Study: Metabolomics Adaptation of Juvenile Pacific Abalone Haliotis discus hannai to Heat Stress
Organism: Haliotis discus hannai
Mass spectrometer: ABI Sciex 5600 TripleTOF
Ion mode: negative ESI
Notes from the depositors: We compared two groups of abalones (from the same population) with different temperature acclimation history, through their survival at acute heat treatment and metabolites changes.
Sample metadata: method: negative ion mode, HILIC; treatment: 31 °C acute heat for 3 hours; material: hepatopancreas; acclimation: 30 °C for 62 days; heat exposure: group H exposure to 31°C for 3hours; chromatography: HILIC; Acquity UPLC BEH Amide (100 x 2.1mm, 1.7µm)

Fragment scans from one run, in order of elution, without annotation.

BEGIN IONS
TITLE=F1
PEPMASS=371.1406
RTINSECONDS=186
59.012 599
61.991 200
75.011 171
78.916 171
89.027 171
91.045 171
98.961 171
100.044 171
101.023 171
122.967 200
126.898 200
127.033 200
145.063 400
168.924 200
175.070 999
223.024 200
311.151 200
333.227 200
END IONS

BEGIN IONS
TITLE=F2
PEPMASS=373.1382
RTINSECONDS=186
59.015 999
61.988 285
63.993 285
74.992 285
80.051 285
80.916 285
85.030 333
87.010 285
91.023 333
92.925 285
95.046 285
122.973 666
126.895 333
145.063 333
175.076 999
176.025 333
192.946 333
216.994 333
END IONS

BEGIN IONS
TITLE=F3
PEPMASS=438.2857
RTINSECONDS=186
78.961 34
79.958 15
88.041 15
92.942 15
96.965 15
101.023 15
122.976 17
140.010 51
153.000 17
196.038 200
214.050 17
217.005 17
238.094 17
241.218 999
299.077 17
377.245 85
378.048 17
395.260 17
END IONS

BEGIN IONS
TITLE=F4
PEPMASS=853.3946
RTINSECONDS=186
61.986 171
92.926 171
94.925 171
119.947 200
140.008 171
165.099 171
196.050 400
209.958 171
226.017 171
235.915 171
236.974 171
241.220 999
258.156 171
263.950 171
284.256 171
311.012 171
377.251 200
438.309 599
END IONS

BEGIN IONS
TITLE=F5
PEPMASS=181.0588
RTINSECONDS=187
42.000 999
45.996 500
59.014 999
77.054 428
78.924 428
79.961 500
80.923 500
83.014 428
93.039 500
94.005 500
94.980 999
105.034 428
106.041 428
107.038 500
119.046 500
122.978 999
134.037 500
135.041 500
END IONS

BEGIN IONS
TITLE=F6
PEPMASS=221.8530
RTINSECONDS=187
59.017 999
60.017 856
61.992 999
69.007 856
79.960 856
80.963 999
82.962 856
84.006 856
94.983 856
119.940 856
123.907 999
150.987 856
162.839 856
178.048 999
183.869 856
203.831 856
END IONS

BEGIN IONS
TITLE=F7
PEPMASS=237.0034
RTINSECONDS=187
41.006 37
41.998 37
44.999 86
57.036 37
59.014 999
71.010 172
79.957 43
85.033 129
87.006 129
89.028 86
113.022 43
114.028 43
114.973 172
129.020 43
132.987 43
152.002 129
158.962 491
176.970 216
END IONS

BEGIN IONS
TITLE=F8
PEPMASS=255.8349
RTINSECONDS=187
61.991 362
71.014 77
74.024 77
81.950 77
87.011 77
98.030 181
99.007 77
106.030 77
106.964 90
111.038 77
113.022 77
114.976 77
166.865 271
184.874 90
199.832 90
201.840 999
219.842 740
228.937 181
END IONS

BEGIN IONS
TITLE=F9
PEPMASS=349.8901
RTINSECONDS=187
61.990 446
78.914 128
93.972 128
98.021 128
112.069 128
119.944 149
121.990 128
122.981 149
123.085 128
123.972 128
126.012 128
126.904 999
128.896 128
129.030 128
137.959 128
142.046 128
144.066 128
314.193 149
END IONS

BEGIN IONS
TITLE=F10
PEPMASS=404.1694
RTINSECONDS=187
46.997 999
61.995 999
72.992 856
74.032 856
79.957 856
98.021 856
101.026 856
115.007 856
124.010 856
134.040 999
138.060 999
138.982 856
153.000 999
172.043 999
181.065 999
199.066 999
246.096 999
274.157 999
END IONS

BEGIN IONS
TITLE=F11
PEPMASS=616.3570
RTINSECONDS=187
75.009 63
122.981 63
124.977 63
176.983 73
189.164 73
255.195 73
299.194 147
317.214 294
427.246 73
474.894 73
476.844 73
512.208 73
513.201 73
540.186 147
542.288 999
556.127 147
572.208 73
580.237 73
END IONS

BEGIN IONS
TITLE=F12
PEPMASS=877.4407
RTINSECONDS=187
94.924 90
261.090 90
305.132 90
317.211 90
389.131 90
421.165 269
465.221 90
540.193 90
542.285 359
579.452 90
581.239 999
583.203 90
595.004 90
625.260 90
637.329 90
657.261 90
741.305 269
751.702 90
END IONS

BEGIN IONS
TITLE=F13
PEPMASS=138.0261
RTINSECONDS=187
42.007 333
45.997 333
59.017 285
65.013 285
65.996 285
77.970 285
79.961 666
80.964 285
82.029 285
91.018 285
92.034 285
93.980 333
100.921 333
108.024 999
END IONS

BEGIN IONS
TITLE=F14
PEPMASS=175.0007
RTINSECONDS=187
41.008 39
59.012 999
59.973 46
61.988 91
63.027 39
64.024 39
68.993 46
73.029 39
77.967 39
78.970 39
87.010 39
90.972 46
99.918 39
100.928 46
102.045 39
104.952 39
115.068 46
131.002 46
END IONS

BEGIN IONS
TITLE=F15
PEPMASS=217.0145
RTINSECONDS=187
59.014 999
100.993 12
112.992 16
129.025 16
156.979 62
173.012 24
174.994 16
END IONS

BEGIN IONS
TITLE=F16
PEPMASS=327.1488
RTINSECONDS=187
59.015 149
61.988 595
71.016 447
83.050 847
85.004 149
112.068 149
126.054 298
130.086 999
146.045 447
170.163 149
171.029 149
173.010 149
179.108 149
192.917 149
229.122 149
265.166 149
271.214 149
283.236 298
END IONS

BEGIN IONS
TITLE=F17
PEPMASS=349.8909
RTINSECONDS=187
59.019 250
61.988 500
71.013 214
78.924 214
81.029 214
83.049 214
84.051 214
94.983 214
122.978 250
124.002 214
126.057 214
126.906 999
130.086 214
134.037 214
142.014 214
143.084 214
231.979 250
244.030 250
END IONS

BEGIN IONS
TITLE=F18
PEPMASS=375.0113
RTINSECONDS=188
59.015 186
61.989 75
65.004 32
114.971 37
116.984 37
122.974 37
134.974 37
156.977 37
158.985 37
163.081 37
173.016 149
174.977 37
216.998 999
243.068 37
274.953 37
315.003 37
331.014 37
375.010 37
END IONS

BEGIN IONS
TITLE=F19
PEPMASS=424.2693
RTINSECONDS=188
78.958 25
196.036 94
214.048 19
227.201 999
END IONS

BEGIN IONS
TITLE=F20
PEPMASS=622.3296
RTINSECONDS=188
112.988 12
114.120 12
121.946 12
122.976 12
137.995 12
140.008 12
196.029 42
214.048 28
224.073 14
226.911 14
227.203 999
394.037 28
424.236 56
502.264 28
510.263 14
542.282 107
548.277 14
562.188 14
END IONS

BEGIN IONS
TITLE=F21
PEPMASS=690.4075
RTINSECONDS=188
94.921 51
106.980 51
122.981 60
146.958 51
183.010 51
243.170 51
268.007 51
300.135 51
321.183 51
328.898 51
342.146 51
353.011 51
371.210 51
377.993 51
399.094 51
542.302 60
586.312 60
654.396 999
END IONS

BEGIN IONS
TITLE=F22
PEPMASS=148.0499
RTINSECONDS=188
41.015 500
59.014 999
61.989 500
66.034 428
68.016 428
88.042 428
92.050 428
102.030 500
108.029 428
120.045 428
END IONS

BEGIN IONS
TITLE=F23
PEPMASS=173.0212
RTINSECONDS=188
41.009 214
43.021 214
57.980 250
59.012 500
59.991 500
71.020 250
73.041 250
76.966 250
78.918 214
87.005 214
95.028 250
100.015 214
109.043 214
136.937 999
END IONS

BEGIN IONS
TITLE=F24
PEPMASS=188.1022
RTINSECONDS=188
42.000 500
43.018 428
66.012 428
79.957 428
98.025 428
99.931 500
106.002 428
110.026 428
116.068 999
118.035 428
131.051 428
136.932 428
141.875 500
END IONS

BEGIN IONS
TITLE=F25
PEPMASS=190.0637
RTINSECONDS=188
41.999 37
44.022 32
46.998 999
57.036 32
59.015 112
61.985 75
71.052 32
72.042 32
79.958 75
82.026 32
84.048 408
97.023 32
98.056 37
99.006 32
100.042 37
111.016 32
112.040 75
148.047 75
END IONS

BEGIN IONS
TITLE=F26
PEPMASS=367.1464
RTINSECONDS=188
59.017 749
61.986 250
79.958 250
80.963 500
82.025 250
85.026 250
94.979 250
100.035 250
122.981 749
124.040 999
126.909 250
127.039 250
139.087 500
144.064 999
165.061 250
181.086 250
183.075 500
227.102 250
END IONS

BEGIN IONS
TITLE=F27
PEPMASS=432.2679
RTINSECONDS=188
59.018 46
61.989 999
79.953 20
87.011 20
94.924 20
98.032 20
100.008 20
101.026 20
102.051 20
110.924 20
114.045 20
122.978 23
129.095 20
131.084 20
132.095 20
145.033 23
173.086 23
390.288 23
END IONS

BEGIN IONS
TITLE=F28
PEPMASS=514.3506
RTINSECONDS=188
45.994 23
61.989 999
255.211 23
299.206 23
311.230 15
317.211 30
452.338 15
END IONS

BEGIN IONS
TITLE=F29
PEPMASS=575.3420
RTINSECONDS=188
61.988 58
79.961 43
94.983 29
115.039 12
119.979 12
121.996 12
122.976 999
125.053 12
126.105 14
134.893 29
135.000 12
148.853 12
149.099 12
167.106 12
189.098 12
276.217 14
317.211 29
498.250 14
END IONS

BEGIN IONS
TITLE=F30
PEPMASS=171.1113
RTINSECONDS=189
41.015 999
57.034 999
70.029 999
80.969 999
86.001 999
87.049 999
112.915 999
END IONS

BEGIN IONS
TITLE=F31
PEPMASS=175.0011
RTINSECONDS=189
59.014 999
61.986 38
64.988 32
68.994 76
71.016 32
72.999 32
98.953 32
114.962 38
115.072 38
131.930 32
148.035 32
159.026 32
END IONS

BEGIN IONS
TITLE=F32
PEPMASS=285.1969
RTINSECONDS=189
57.974 17
59.015 999
61.988 39
79.955 17
83.050 59
87.045 20
98.021 17
99.058 17
100.022 17
122.976 20
125.068 20
126.896 20
161.045 20
207.149 39
213.021 20
225.164 145
257.008 20
283.266 39
END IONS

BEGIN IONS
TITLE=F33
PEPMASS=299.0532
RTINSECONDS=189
59.015 999
61.989 95
80.969 47
83.050 95
91.020 47
97.004 47
98.028 95
114.971 47
153.063 47
156.979 95
173.014 336
174.990 190
177.037 237
205.063 449
217.009 314
223.031 237
225.159 95
282.994 95
END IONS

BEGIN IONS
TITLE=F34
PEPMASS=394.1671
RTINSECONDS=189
59.016 67
61.885 57
61.988 999
66.014 57
78.965 57
79.960 57
85.028 57
94.031 57
96.975 57
122.973 133
124.040 57
127.015 57
144.029 67
251.975 67
269.931 67
296.168 67
314.170 67
328.182 67
END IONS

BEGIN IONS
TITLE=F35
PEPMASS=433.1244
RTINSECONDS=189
59.017 333
59.964 285
61.017 285
61.990 999
79.960 333
93.044 285
122.973 666
131.083 333
173.112 333
189.023 333
192.959 333
217.033 333
239.018 333
252.964 333
350.944 333
372.918 333
391.288 333
416.294 333
END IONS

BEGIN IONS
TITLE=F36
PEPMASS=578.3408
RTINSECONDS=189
79.958 428
92.922 428
110.900 428
122.973 999
124.974 500
126.908 428
127.118 428
152.997 428
173.101 500
199.140 999
224.077 500
279.227 999
295.179 500
396.188 500
433.084 500
504.259 999
518.204 500
542.249 500
END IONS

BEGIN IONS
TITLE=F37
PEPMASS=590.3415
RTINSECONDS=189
63.015 125
79.956 125
80.961 125
92.925 125
109.104 125
122.978 146
124.030 125
128.042 125
134.868 146
137.984 439
151.077 439
229.201 146
273.185 292
291.197 439
514.178 146
516.271 999
530.257 146
578.275 146
END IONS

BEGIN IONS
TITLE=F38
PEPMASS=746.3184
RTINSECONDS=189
116.979 286
119.944 286
137.995 286
141.018 286
146.965 286
180.027 286
191.959 286
200.041 333
258.992 286
279.194 286
311.102 286
325.223 286
501.218 666
516.236 333
545.208 333
658.299 333
702.296 999
744.005 333
END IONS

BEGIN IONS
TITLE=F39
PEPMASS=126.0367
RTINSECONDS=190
41.007 333
41.999 999
45.993 285
63.995 285
65.998 285
81.955 285
83.024 285
95.954 285
99.928 333
END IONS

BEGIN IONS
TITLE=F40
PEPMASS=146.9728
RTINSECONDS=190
41.999 32
45.993 32
46.996 28
59.011 28
61.989 999
END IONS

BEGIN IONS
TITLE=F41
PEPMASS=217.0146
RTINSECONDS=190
59.015 999
100.990 18
112.991 11
114.971 14
129.020 21
142.967 11
156.982 46
173.010 27
174.996 24
END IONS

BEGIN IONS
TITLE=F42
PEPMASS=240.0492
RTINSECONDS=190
41.999 33
56.005 28
59.012 212
59.967 28
61.989 999
74.993 28
91.023 33
98.028 66
105.998 33
106.972 33
114.973 33
123.010 66
124.011 66
137.006 33
150.025 33
161.936 33
166.009 66
224.024 66
END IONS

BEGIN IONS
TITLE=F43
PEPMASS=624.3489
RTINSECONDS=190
59.013 128
113.023 109
118.965 109
122.984 128
168.039 109
180.017 109
287.966 109
304.136 109
307.173 109
325.213 510
332.140 109
337.920 109
339.207 109
349.130 109
410.189 128
451.343 510
550.276 999
564.299 255
END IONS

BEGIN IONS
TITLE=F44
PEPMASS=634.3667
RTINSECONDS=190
63.010 285
72.010 285
73.029 285
92.923 285
110.984 285
119.943 285
122.982 666
137.983 333
154.036 333
181.027 999
199.040 999
333.196 333
335.225 333
456.204 333
457.237 333
550.296 333
560.300 666
590.228 666
END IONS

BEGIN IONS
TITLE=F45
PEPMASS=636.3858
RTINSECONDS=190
59.016 40
61.990 35
122.981 40
129.044 35
140.018 35
141.014 81
152.991 81
180.025 40
337.241 162
458.230 81
491.251 40
510.828 40
556.305 40
560.277 40
562.311 999
576.256 40
577.288 81
618.252 40
END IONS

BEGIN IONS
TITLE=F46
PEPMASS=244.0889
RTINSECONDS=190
61.990 999
80.964 999
85.087 428
89.967 428
103.043 428
106.046 428
114.030 428
122.995 428
126.002 428
153.028 428
157.133 428
158.143 428
162.042 428
184.096 428
END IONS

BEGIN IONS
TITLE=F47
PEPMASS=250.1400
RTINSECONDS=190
41.999 428
61.993 500
71.015 428
72.006 428
85.004 428
89.016 428
90.004 428
93.034 428
94.981 500
98.063 428
100.039 999
108.042 428
120.045 428
122.987 500
124.969 428
165.027 500
218.122 500
235.125 500
END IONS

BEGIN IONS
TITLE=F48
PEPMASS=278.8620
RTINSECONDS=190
58.029 171
59.017 171
61.989 171
63.993 171
70.033 171
78.918 200
80.914 200
88.004 171
97.028 171
103.038 171
108.046 171
111.016 171
116.947 171
121.028 171
130.085 400
157.137 999
243.135 200
250.153 200
END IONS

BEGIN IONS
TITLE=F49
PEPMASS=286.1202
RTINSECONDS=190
41.998 285
57.978 666
59.010 999
59.986 285
66.032 285
83.053 666
97.039 285
100.042 285
103.041 285
105.994 285
110.021 285
111.019 285
122.976 333
147.031 333
158.969 333
170.034 333
208.155 333
226.152 333
END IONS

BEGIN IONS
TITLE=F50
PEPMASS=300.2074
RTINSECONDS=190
43.037 285
59.015 285
60.018 333
61.990 666
69.032 285
82.068 285
88.995 285
92.022 285
96.960 333
129.110 333
135.036 333
143.116 333
146.039 666
198.989 333
218.022 333
224.026 999
225.161 333
256.206 333
END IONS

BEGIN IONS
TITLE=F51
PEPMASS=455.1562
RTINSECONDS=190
61.986 128
64.973 128
79.961 149
94.981 128
110.035 149
111.042 128
116.928 128
122.974 999
124.007 128
126.046 128
126.896 149
134.901 128
136.011 128
141.011 128
143.076 128
153.075 128
170.053 128
173.079 128
END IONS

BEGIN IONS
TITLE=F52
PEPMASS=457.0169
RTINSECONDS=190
61.989 248
79.955 62
83.051 53
85.997 53
94.925 53
112.011 53
122.971 62
124.971 53
135.969 53
136.893 53
173.020 53
181.031 53
182.034 53
192.142 53
208.064 53
217.000 999
316.981 62
374.972 62
END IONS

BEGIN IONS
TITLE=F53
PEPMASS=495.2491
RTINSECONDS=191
61.982 285
122.976 666
123.991 333
124.974 666
130.082 666
198.098 285
198.955 285
217.006 333
231.072 333
233.085 333
256.130 333
303.115 285
305.137 285
306.186 285
315.132 285
320.144 285
362.165 999
364.123 666
END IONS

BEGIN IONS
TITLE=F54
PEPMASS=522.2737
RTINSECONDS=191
61.988 200
78.916 171
80.917 200
122.971 200
134.891 171
151.997 400
165.040 171
168.037 171
180.030 171
249.181 171
256.038 171
293.181 400
297.247 200
325.195 999
362.160 200
432.201 200
462.206 200
484.298 200
END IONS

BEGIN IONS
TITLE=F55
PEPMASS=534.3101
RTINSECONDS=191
61.990 50
78.923 43
79.960 43
80.919 100
96.954 43
108.011 43
111.989 43
113.025 43
122.970 43
124.025 43
139.001 50
214.044 50
217.997 100
309.201 100
312.163 100
319.214 50
337.233 999
452.251 50
END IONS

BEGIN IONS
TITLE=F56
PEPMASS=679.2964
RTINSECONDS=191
80.917 285
122.971 666
144.963 285
177.005 285
180.034 285
223.079 285
231.081 285
337.243 333
534.258 333
601.180 333
603.242 333
605.311 333
629.181 333
635.357 333
643.099 333
643.270 333
647.258 999
661.251 333
END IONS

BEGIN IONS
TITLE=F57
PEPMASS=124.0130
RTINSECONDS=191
41.999 56
45.996 131
61.989 999
68.997 65
79.956 196
80.957 327
81.973 56
END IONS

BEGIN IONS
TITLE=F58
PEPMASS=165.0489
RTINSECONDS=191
57.974 428
59.966 428
64.969 428
66.015 500
74.993 999
77.044 500
86.022 428
93.033 500
116.946 428
120.014 500
121.026 428
122.033 428
123.024 500
147.033 428
148.021 999
149.011 500
165.045 428
END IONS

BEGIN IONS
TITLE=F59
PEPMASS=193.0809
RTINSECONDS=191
41.009 500
41.998 428
43.018 428
44.997 500
55.016 428
59.012 999
60.015 428
61.990 428
71.012 500
76.973 999
79.029 428
86.000 500
121.053 500
124.007 500
130.953 500
132.936 500
134.917 999
176.016 500
END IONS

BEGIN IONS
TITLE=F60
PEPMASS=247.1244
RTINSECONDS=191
46.996 250
61.989 250
69.042 214
79.956 214
80.963 749
89.031 214
108.022 999
118.029 214
119.031 214
121.037 250
123.038 214
126.982 214
137.072 214
138.913 214
139.017 250
141.098 250
199.110 250
204.048 250
END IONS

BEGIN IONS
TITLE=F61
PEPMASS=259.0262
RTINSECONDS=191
42.001 171
44.998 171
57.041 171
59.017 999
61.886 171
61.990 171
71.010 200
78.916 171
79.960 200
80.916 200
87.051 171
94.979 171
96.963 999
98.026 171
199.168 200
204.818 200
222.846 200
259.024 200
END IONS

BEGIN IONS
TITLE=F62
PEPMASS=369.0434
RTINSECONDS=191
59.014 749
61.990 250
82.030 500
122.981 250
124.052 250
124.982 250
143.048 250
144.075 250
161.024 500
163.001 250
165.065 250
169.103 250
177.017 500
193.090 250
205.013 999
217.013 749
244.000 500
333.225 500
END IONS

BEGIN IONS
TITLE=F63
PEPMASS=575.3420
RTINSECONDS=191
61.989 36
79.957 24
83.048 10
94.986 24
122.976 999
123.902 10
162.049 10
165.040 10
193.116 10
211.020 10
223.077 10
240.943 10
243.131 10
255.207 24
276.192 12
317.194 12
334.956 12
514.242 12
END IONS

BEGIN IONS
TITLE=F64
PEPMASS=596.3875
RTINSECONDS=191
112.952 58
121.987 58
122.976 135
129.057 58
132.002 58
143.081 58
144.989 58
146.968 58
169.123 58
216.994 58
224.071 58
236.124 58
297.245 203
298.834 58
308.041 58
516.258 68
522.327 999
560.244 68
END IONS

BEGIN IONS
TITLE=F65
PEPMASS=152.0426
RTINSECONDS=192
59.012 128
60.020 128
66.003 128
79.958 999
80.967 149
81.999 128
94.984 128
106.988 149
122.032 149
149.984 128
END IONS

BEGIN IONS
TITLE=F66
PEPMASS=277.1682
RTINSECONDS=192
40.018 500
59.017 500
61.990 999
78.921 428
79.958 500
85.024 428
94.980 500
99.026 500
122.979 500
130.094 999
136.909 500
157.135 999
158.955 500
196.962 999
216.959 500
236.998 500
248.984 500
258.924 500
END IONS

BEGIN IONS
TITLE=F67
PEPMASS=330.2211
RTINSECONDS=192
61.988 999
73.032 856
79.956 856
83.050 999
86.000 856
94.983 856
98.024 999
116.047 856
119.971 856
121.040 856
122.976 999
125.073 856
127.052 856
130.090 999
133.000 856
137.985 999
270.245 999
327.234 999
END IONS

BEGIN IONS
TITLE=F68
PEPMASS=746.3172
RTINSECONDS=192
61.989 150
82.027 129
96.923 129
98.003 129
119.951 129
122.970 129
127.033 129
146.965 129
200.051 752
204.977 129
240.036 150
501.234 451
503.234 150
505.216 150
545.208 752
658.281 301
702.289 999
728.243 150
END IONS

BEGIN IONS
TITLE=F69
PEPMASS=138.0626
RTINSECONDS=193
42.000 999
45.995 294
67.023 126
76.966 147
77.970 126
79.960 442
92.029 126
93.972 147
96.091 126
96.957 126
108.023 442
123.035 294
END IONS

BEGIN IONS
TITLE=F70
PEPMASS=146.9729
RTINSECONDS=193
61.986 999
63.029 24
66.037 24
119.031 24
END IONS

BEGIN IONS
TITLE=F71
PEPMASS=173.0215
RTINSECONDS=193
41.003 428
42.000 500
43.003 428
45.000 428
57.042 428
59.016 428
61.986 999
68.997 428
83.023 428
109.067 428
116.952 428
131.083 428
136.934 999
143.064 428
152.967 428
154.948 428
END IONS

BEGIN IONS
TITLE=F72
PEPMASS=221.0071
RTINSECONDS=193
40.005 161
42.002 161
57.975 188
59.016 999
72.999 161
74.990 161
77.041 161
78.920 188
80.916 161
81.034 188
83.023 161
87.006 161
95.034 161
103.027 161
108.007 161
118.997 188
133.016 188
160.972 188
END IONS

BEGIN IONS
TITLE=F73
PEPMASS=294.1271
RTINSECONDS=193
61.992 285
78.916 333
81.954 285
83.016 285
95.951 285
99.042 333
106.015 285
108.057 285
111.025 333
120.054 285
124.008 999
129.114 333
211.938 333
220.148 666
221.156 333
222.156 666
223.024 333
236.098 333
END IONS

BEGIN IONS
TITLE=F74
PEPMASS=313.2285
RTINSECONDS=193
59.016 333
61.990 333
74.990 333
83.050 999
89.027 333
91.026 333
100.036 333
114.027 333
116.072 999
122.982 333
126.917 333
130.055 666
170.150 333
173.094 333
185.006 333
223.029 333
242.118 333
277.143 666
END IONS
